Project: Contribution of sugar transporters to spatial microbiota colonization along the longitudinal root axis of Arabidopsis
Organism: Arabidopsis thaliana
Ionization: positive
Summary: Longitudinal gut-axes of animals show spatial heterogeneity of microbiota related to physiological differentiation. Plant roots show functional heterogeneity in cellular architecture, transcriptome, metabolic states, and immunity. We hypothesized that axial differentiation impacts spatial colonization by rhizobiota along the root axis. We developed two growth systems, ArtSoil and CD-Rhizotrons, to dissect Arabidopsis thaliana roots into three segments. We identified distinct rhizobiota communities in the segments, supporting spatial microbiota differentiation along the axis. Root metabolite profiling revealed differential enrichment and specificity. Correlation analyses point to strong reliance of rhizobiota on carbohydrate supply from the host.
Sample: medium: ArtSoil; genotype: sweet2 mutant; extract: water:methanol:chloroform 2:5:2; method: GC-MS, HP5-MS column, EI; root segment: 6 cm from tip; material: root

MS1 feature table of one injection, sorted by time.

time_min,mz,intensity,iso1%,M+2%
11.78,243.0,1.4e3,-,-
11.78,185.0,1.3e3,-,-
11.78,259.0,1.6e3,-,-
11.78,82.0,1.3e3,-,-
11.79,70.1,5.9e3,-,-
11.79,110.0,5.2e3,-,-
11.79,224.0,3.3e3,27,11
11.79,142.0,1.1e3,-,-
11.79,437.1,1.1e3,27,-
11.79,66.9,2.3e3,-,-
11.79,144.0,1.9e3,-,-
11.80,84.0,6.8e3,-,-
11.80,134.0,8.0e3,-,-
11.80,250.1,7.9e3,19,10
11.80,91.0,7.8e3,-,-
11.80,104.0,4.0e3,-,-
11.80,114.1,1.9e3,-,-
11.80,65.0,1.6e3,-,-
11.80,105.0,7.2e3,-,-
11.80,132.0,6.8e3,-,-
11.80,103.0,6.3e3,-,-
11.80,146.1,6.1e3,-,-
11.80,102.0,3.7e3,-,-
11.80,118.0,2.5e3,-,-
11.80,116.0,2.4e3,-,-
11.81,158.0,1.1e3,-,-
11.81,153.0,2.8e3,-,-
11.81,159.0,1.7e3,-,-
11.81,92.0,1.3e3,-,-
11.82,83.0,2.1e3,-,-
11.82,187.0,1.3e3,-,-
11.86,160.0,2.2e3,-,-
11.86,332.1,1.8e3,-,-
11.86,145.0,1.2e3,-,-
11.87,191.0,3.1e3,20,-
11.88,99.0,1.2e3,-,-
11.88,85.0,2.4e3,-,-
11.92,116.0,3.5e3,-,-
11.92,159.0,6.6e3,20,11
11.92,143.0,1.4e3,-,-
11.93,234.1,3.3e3,23,15
11.93,231.0,1.2e3,-,-
11.93,117.0,7.9e3,-,-
11.93,306.1,5.9e3,30,19
11.94,205.1,5.4e3,23,-
11.94,71.0,4.4e3,-,-
11.95,217.1,4.3e3,-,-
11.95,218.0,2.2e3,-,-
11.96,175.0,1.3e3,-,-
11.96,66.9,2.3e3,-,-
11.96,173.0,1.4e3,-,-
11.97,155.0,2.6e3,-,-
11.97,125.0,1.5e3,-,-
11.98,383.1,1.1e3,-,-
11.99,227.1,2.1e3,-,-
11.99,344.1,1.6e3,32,-
11.99,363.1,1.5e3,-,-
11.99,113.0,1.3e3,-,-
11.99,211.0,2.1e3,-,-
12.03,156.0,9.0e3,-,-
12.03,157.0,3.5e3,-,-
12.04,254.0,2.6e3,-,-
12.04,179.0,1.5e3,-,-
12.04,255.0,1.1e3,-,-
12.04,327.1,4.1e3,32,24
12.05,244.0,1.3e3,-,-
12.07,295.1,1.2e3,-,-
12.07,310.1,1.1e3,-,-
12.08,218.0,1.3e3,-,-
12.08,217.1,4.5e3,-,-
12.12,159.0,2.0e3,-,-
12.12,186.0,1.2e3,-,-
12.12,216.0,1.2e3,-,-
12.13,188.0,1.3e3,-,-
12.13,170.0,1.2e3,-,-
12.13,142.1,3.2e3,-,-
12.16,397.1,1.1e3,24,-
12.16,259.0,1.4e3,-,-
12.17,66.9,2.4e3,-,-
12.17,140.0,2.0e3,-,-
12.17,175.0,1.3e3,-,-
12.17,129.0,8.2e3,-,-
12.17,218.1,5.4e3,-,-
12.17,204.0,4.3e3,-,-
12.17,258.1,3.7e3,-,-
12.17,100.9,2.3e3,-,-
12.17,113.0,2.3e3,-,-
12.17,274.1,2.0e3,23,23
12.17,245.1,2.0e3,-,-
12.17,203.0,1.4e3,-,-
12.17,205.0,1.3e3,-,-
12.17,202.0,1.3e3,-,-
12.18,84.0,9.8e3,-,-
12.18,348.1,9.0e3,29,17
12.18,100.0,6.3e3,-,-
12.18,363.1,4.2e3,36,18
12.18,221.0,2.4e3,-,-
12.18,219.0,2.0e3,-,-
12.18,320.1,1.9e3,-,-
12.18,174.0,1.8e3,-,-
12.18,114.0,1.8e3,-,-
12.18,99.0,1.2e3,-,-
12.18,217.0,2.9e3,-,-
12.22,267.1,4.1e3,25,20
12.22,223.0,3.2e3,26,23
12.22,193.0,2.4e3,-,-
12.22,262.1,3.5e3,24,-
12.22,282.0,1.3e3,-,-
12.25,155.0,1.2e3,-,-
12.25,217.0,3.2e3,-,-
12.25,129.0,3.1e3,-,-
12.26,66.9,2.4e3,-,-
12.27,218.1,8.3e3,23,12
12.27,192.1,5.6e3,-,-
12.28,110.0,2.8e3,-,-
12.28,138.1,2.6e3,-,-
12.28,185.0,2.3e3,-,-
12.28,82.0,1.9e3,-,-
12.28,81.0,1.4e3,-,-
12.28,95.0,1.4e3,-,-
12.28,136.0,1.2e3,-,-
12.28,67.9,1.1e3,-,-
12.28,96.1,7.4e3,-,-
12.28,61.0,5.4e3,-,-
12.28,83.0,2.2e3,-,-
12.28,108.0,2.1e3,-,-
12.28,94.0,1.3e3,-,-
12.29,231.0,1.7e3,-,-
12.33,188.0,2.6e3,-,-
12.34,333.1,2.0e3,24,16
12.34,197.0,1.8e3,-,-
12.35,204.1,3.1e3,25,-
12.35,89.0,2.1e3,-,-
12.35,176.1,1.2e3,-,-
12.36,175.1,2.5e3,-,-
12.36,286.1,1.3e3,-,-
12.37,377.1,4.7e3,24,-
12.37,397.2,5.5e3,31,-
12.37,84.0,1.9e3,-,-
12.38,129.0,4.5e3,-,-
12.38,226.0,1.2e3,-,-
12.38,259.1,1.1e3,-,-
12.38,132.0,7.0e3,-,-
12.38,145.0,2.8e3,-,-
12.39,201.0,1.3e3,-,-
12.44,214.1,1.2e3,-,-
12.44,323.1,1.7e3,35,-
12.46,189.0,1.3e3,-,-
12.46,341.0,1.8e3,-,-
12.46,222.0,1.7e3,-,-
12.47,221.1,5.8e3,-,-
12.47,326.1,3.2e3,-,-
12.47,327.0,2.4e3,-,-
12.48,271.0,2.3e3,27,17
12.49,403.0,1.1e3,-,-
12.49,281.0,4.4e3,32,23
12.50,401.9,1.6e3,-,-
12.50,266.9,1.5e3,-,-
12.50,356.1,4.8e3,-,-
12.50,245.1,4.3e3,29,20
12.50,401.0,3.3e3,-,-
12.50,357.1,3.1e3,26,12
12.50,231.1,1.8e3,-,-
12.50,415.0,1.6e3,-,-
12.55,179.0,1.2e3,-,-
12.61,229.0,1.2e3,-,-
12.61,66.8,2.1e3,-,-
12.63,307.1,1.9e3,29,18
12.64,217.1,7.7e3,-,-
12.64,275.1,1.3e3,-,-
12.64,204.0,1.9e3,-,-
12.64,205.0,1.1e3,-,-
12.65,245.0,2.5e3,-,-
12.66,100.0,5.5e3,-,-
12.66,118.0,2.4e3,-,-
12.66,218.1,6.5e3,-,-
12.66,115.0,3.8e3,-,-
12.66,159.0,3.6e3,-,-
12.66,189.0,2.9e3,-,-
12.66,348.1,1.8e3,-,-
12.66,84.0,1.7e3,-,-
12.66,216.0,1.7e3,-,-
12.66,333.1,1.6e3,36,-
12.67,74.0,8.0e3,-,-
12.67,202.0,5.5e3,-,-
12.67,258.1,4.0e3,-,-
12.67,213.1,3.4e3,-,-
12.67,190.0,2.5e3,-,-
12.67,114.0,2.1e3,-,-
12.67,172.0,1.9e3,-,-
12.67,246.0,1.4e3,-,-
12.67,259.0,1.3e3,-,-
12.67,144.0,1.2e3,-,-
12.67,117.0,9.3e3,-,-
12.67,215.0,2.2e3,-,-
12.67,243.1,2.1e3,-,-
12.67,203.0,1.6e3,-,-
12.67,128.0,2.6e3,-,-
12.67,219.0,1.8e3,-,-
12.67,305.1,1.8e3,27,-
